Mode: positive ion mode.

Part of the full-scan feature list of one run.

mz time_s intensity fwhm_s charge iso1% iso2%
736.260 901 3.9e1 11 - - -
726.280 902 1.7e2 8 - - -
727.271 902 1.0e2 8 - - -
700.277 902 8.4e1 8 - - -
731.261 902 6.0e1 7 1 66 -
1314.543 902 4.5e1 4 - - -
1399.769 902 4.4e1 5 1 93 -
666.268 902 3.9e1 9 - - -
817.453 902 1.3e2 7 - - -
715.263 902 1.1e2 6 - - -
501.361 902 1.1e2 9 1 39 -
986.608 902 8.7e1 12 - - -
1289.511 902 8.5e1 6 - - -
1281.507 902 8.2e1 5 1 58 -
1091.512 902 6.3e1 7 - - -
607.289 902 6.0e1 10 - - -
707.250 902 5.7e1 6 - - -
674.278 902 5.4e1 4 - - -
1008.555 902 4.4e1 6 - - -
610.472 902 4.1e1 5 - - -
695.294 903 1.2e2 10 - - -
1070.541 903 9.5e1 9 - - -
737.270 903 8.8e1 7 - - -
738.287 903 6.8e1 8 - - -
581.419 903 6.5e1 4 - - -
658.261 903 5.7e1 8 - - -
1308.534 903 5.6e1 4 - - -
506.189 903 5.5e1 9 - - -
1348.454 903 3.5e1 3 - - -
721.274 903 1.6e2 10 - - -
702.265 903 9.8e1 10 - - -
681.256 903 8.9e1 4 - - -
733.273 903 5.7e1 9 - - -
507.185 903 4.8e1 16 - - -
1277.532 903 4.6e1 5 - - -
744.485 903 4.5e1 11 - - -
724.267 903 4.3e1 4 - - -
640.282 904 1.2e2 12 - - -
667.264 904 8.9e1 10 - - -
675.252 904 7.3e1 3 - - -
727.169 904 7.0e1 9 - - -
601.430 904 6.4e1 6 - - -
609.438 904 5.9e1 5 - - -
626.461 904 5.7e1 7 - - -
621.654 904 4.4e1 3 - - -
633.429 904 3.6e1 5 - - -
133.977 904 3.5e1 15 - - -
690.284 904 1.3e2 5 - - -
665.269 904 1.0e2 10 - - -
742.274 904 9.0e1 9 - - -
735.256 904 7.7e1 8 - - -
718.261 904 6.6e1 10 - - -
810.546 904 6.5e1 5 - - -
706.282 904 6.3e1 9 - - -
749.265 904 4.7e1 9 - - -
1071.528 904 4.5e1 6 - - -
589.243 904 4.1e1 3 - - -
1384.775 904 3.6e1 3 - - -
692.268 905 9.6e1 9 - - -
778.526 905 4.5e1 10 - - -
313.277 905 1.0e2 3 - - -
678.194 905 7.2e1 5 - - -
818.458 905 6.5e1 9 - - -
117.961 905 6.0e1 16 - - -
628.280 905 4.8e1 9 - - -
494.330 905 4.4e1 4 - - -
730.177 905 3.6e1 3 - - -
991.549 906 1.7e2 3 1 63 29
660.240 906 1.2e2 4 - - -
565.423 906 4.0e1 7 - - -
970.608 906 7.0e1 11 1 61 -
529.389 906 6.6e1 11 - - -
402.200 906 4.8e1 7 - - -
755.505 907 6.9e1 3 - - -
809.556 907 6.7e1 7 - - -
496.243 907 5.7e1 7 2 55 -
385.344 907 5.7e1 12 - - -
819.449 907 5.2e1 11 - - -
811.521 907 4.5e1 4 - - -
401.200 907 1.0e2 7 2 44 -
779.509 907 4.1e1 3 - - -
692.443 907 3.7e1 5 - - -
727.479 908 1.5e2 6 1 61 -
803.472 908 1.2e2 13 1 48 -
709.477 908 8.3e1 14 - - -
760.448 908 7.5e1 5 - - -
539.379 908 5.0e1 6 - - -
503.351 908 4.9e1 7 - - -
740.510 908 4.7e1 3 - - -
762.500 908 4.3e1 7 - - -
737.485 908 4.2e1 5 - - -
339.276 908 3.6e1 5 - - -
759.430 908 1.3e2 3 - - -
487.224 908 1.3e2 16 - - -
313.271 908 1.1e2 9 - - -
755.493 908 9.1e1 4 - - -
756.537 908 9.0e1 6 - - -
765.479 908 7.8e1 5 - - -
713.376 908 6.7e1 3 - - -
691.454 908 5.0e1 5 - - -
139.989 908 4.2e1 24 - - -
681.405 908 4.1e1 4 - - -
632.408 908 3.9e1 8 - - -
650.417 908 3.6e1 5 - - -
769.548 909 1.2e2 4 - - -
432.257 909 7.6e1 8 - - -
679.367 909 6.1e1 4 - - -
989.543 909 5.7e1 6 - - -
689.408 909 5.4e1 4 - - -
738.498 909 5.0e1 7 - - -
714.506 909 4.9e1 5 - - -
701.439 909 4.9e1 5 - - -
706.415 909 4.8e1 8 - - -
539.368 909 4.8e1 4 - - -
598.473 909 4.5e1 4 - - -
111.519 909 4.1e1 41 - - -
505.367 909 3.5e1 8 - - -
572.472 910 9.5e1 5 - - -
472.250 910 8.8e1 21 - - -
793.452 910 8.3e1 5 - - -
636.428 910 7.2e1 7 - - -
450.269 910 7.2e1 13 - - -
897.528 910 5.7e1 5 - - -
229.141 910 5.0e1 15 - - -
841.537 910 5.0e1 11 - - -
245.880 910 3.8e1 8 - - -
597.481 910 8.7e1 9 - - -
399.164 910 4.3e1 7 - - -
845.498 911 1.6e2 10 - - -
824.553 911 1.3e2 11 1 60 -
705.414 911 9.7e1 6 - - -
675.296 911 7.5e1 3 - - -
633.422 911 7.3e1 16 - - -
731.461 911 7.1e1 11 - - -
529.381 911 6.7e1 7 - - -
636.420 911 6.7e1 6 - - -
771.507 911 5.2e1 6 1 60 -
494.320 911 5.1e1 5 - - -
530.393 911 3.9e1 10 - - -
488.227 911 3.7e1 4 - - -
505.191 911 1.2e2 10 - - -
685.277 911 1.1e2 3 - - -
617.413 911 9.5e1 13 - - -
243.883 911 7.8e1 21 - - -
725.498 911 4.2e1 5 - - -
691.291 912 1.0e2 6 - - -
432.254 912 9.2e1 8 - - -
846.490 912 8.9e1 10 1 56 -
665.400 912 7.5e1 10 - - -
397.163 912 4.9e1 7 - - -
702.477 912 4.4e1 8 - - -
1210.511 912 4.1e1 6 - - -
735.273 912 3.7e1 5 - - -
696.294 912 3.6e1 5 - - -
668.285 912 1.4e2 7 - - -
573.484 912 5.8e1 24 - - -
263.239 912 5.3e1 7 - - -
861.493 912 5.2e1 6 - - -
636.260 912 4.6e1 8 - - -
144.984 912 4.5e1 11 - - -
381.236 912 4.4e1 8 - - -
673.424 912 3.9e1 3 - - -
590.485 913 1.5e2 27 - - -
687.280 913 1.4e2 6 - - -
654.261 913 8.1e1 9 - - -
601.420 913 7.7e1 7 - - -
605.244 913 7.2e1 7 - - -
699.408 913 7.1e1 7 - - -
883.499 913 6.0e1 6 1 61 -
640.280 913 5.8e1 3 - - -
404.222 913 4.6e1 7 - - -
729.437 913 8.7e1 4 - - -
700.449 913 7.4e1 7 - - -
649.413 913 6.0e1 11 - - -
429.366 913 5.9e1 8 - - -
752.469 913 5.9e1 5 - - -
719.271 913 4.4e1 8 - - -
504.237 913 4.4e1 5 - - -
618.421 913 4.4e1 15 - - -
674.439 913 4.4e1 6 - - -
627.463 914 9.7e1 7 - - -
703.287 914 7.5e1 4 - - -
707.280 914 5.5e1 4 - - -
609.452 914 1.7e2 9 - - -
968.595 914 8.8e1 7 1 55 -
780.521 914 7.9e1 5 - - -
686.269 914 6.1e1 7 - - -
515.361 914 5.1e1 3 - - -
101.009 914 5.1e1 38 - - -
766.470 914 4.8e1 6 - - -
272.118 914 4.2e1 5 - - -
639.273 915 1.4e2 9 - - -
685.265 915 7.6e1 3 - - -
758.419 915 5.4e1 6 - - -
807.531 915 4.4e1 7 - - -
391.278 915 3.6e1 6 - - -
672.426 915 3.4e1 9 - - -
627.278 915 1.5e2 6 - - -
673.272 915 9.8e1 5 - - -
792.513 915 9.8e1 9 - - -
